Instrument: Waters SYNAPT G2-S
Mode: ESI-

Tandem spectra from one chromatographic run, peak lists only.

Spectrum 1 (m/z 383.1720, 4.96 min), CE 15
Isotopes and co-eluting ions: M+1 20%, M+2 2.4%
top (> 50 %): 73.0301; 93.0328; 101.0238; 113.0227; 152.9180; 160.0503; 247.8429; 263.0042; 270.8316; 383.1722

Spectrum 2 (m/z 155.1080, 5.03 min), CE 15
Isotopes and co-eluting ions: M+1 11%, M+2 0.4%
top (> 50 %): 82.1689; 137.9105

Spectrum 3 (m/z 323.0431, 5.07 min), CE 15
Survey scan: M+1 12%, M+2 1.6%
top (> 50 %): 121.0298
high (15–50 %): 119.0504; 120.0536; 122.0330; 135.0456; 241.0872; 242.0911; 323.0414
mid (4–15 %): 123.0354; 136.0483

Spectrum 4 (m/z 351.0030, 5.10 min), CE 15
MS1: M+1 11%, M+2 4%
top (> 50 %): 269.0455; 270.0500
high (15–50 %): 271.0524
mid (4–15 %): 133.0284; 137.0243
low (≤ 4 %): 108.0205; 134.0345; 159.0457; 271.0959; 272.0510

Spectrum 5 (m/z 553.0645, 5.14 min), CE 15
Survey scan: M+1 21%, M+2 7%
top (> 50 %): 257.0827
high (15–50 %): 553.0648
mid (4–15 %): 96.9604; 109.0290; 113.0247; 258.0865; 377.0319; 433.1143
low (≤ 4 %): 434.1191; 455.1003

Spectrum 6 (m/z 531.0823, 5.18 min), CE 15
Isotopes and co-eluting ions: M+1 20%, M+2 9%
top (> 50 %): 96.9597
high (15–50 %): 260.8767; 273.0790; 274.0813; 275.0849; 343.0223; 396.7904
mid (4–15 %): 257.0825; 405.0021; 484.9507

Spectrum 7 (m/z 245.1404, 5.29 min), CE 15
top (> 50 %): 165.0926
high (15–50 %): 103.9212; 136.9229; 164.0832; 167.8823; 180.9115
mid (4–15 %): 113.0994; 166.0920; 186.8189; 190.0699

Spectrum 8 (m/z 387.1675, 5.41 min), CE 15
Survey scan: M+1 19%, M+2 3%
top (> 50 %): 161.0975; 387.1667
high (15–50 %): 163.1126; 247.8398; 321.0441; 343.0290
mid (4–15 %): 119.0497; 132.0583; 162.1029; 167.8828

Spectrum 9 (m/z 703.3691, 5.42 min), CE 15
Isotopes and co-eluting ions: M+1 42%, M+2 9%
top (> 50 %): 703.3691
high (15–50 %): 128.0360; 197.1298; 241.1194
mid (4–15 %): 260.1398; 374.2072; 431.2263; 431.2345; 673.3669; 685.3649

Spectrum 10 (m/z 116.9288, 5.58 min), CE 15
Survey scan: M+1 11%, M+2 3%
top (> 50 %): 100.9279; 116.9266
high (15–50 %): 100.1431; 113.6275

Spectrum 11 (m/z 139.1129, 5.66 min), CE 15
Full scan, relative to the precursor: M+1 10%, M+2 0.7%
top (> 50 %): 103.2525

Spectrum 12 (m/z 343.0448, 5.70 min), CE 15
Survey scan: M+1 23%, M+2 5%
top (> 50 %): 223.0966
high (15–50 %): 96.9600; 155.1070; 179.1059; 187.1358; 201.1154; 227.8499; 254.0271; 263.0709; 274.8254
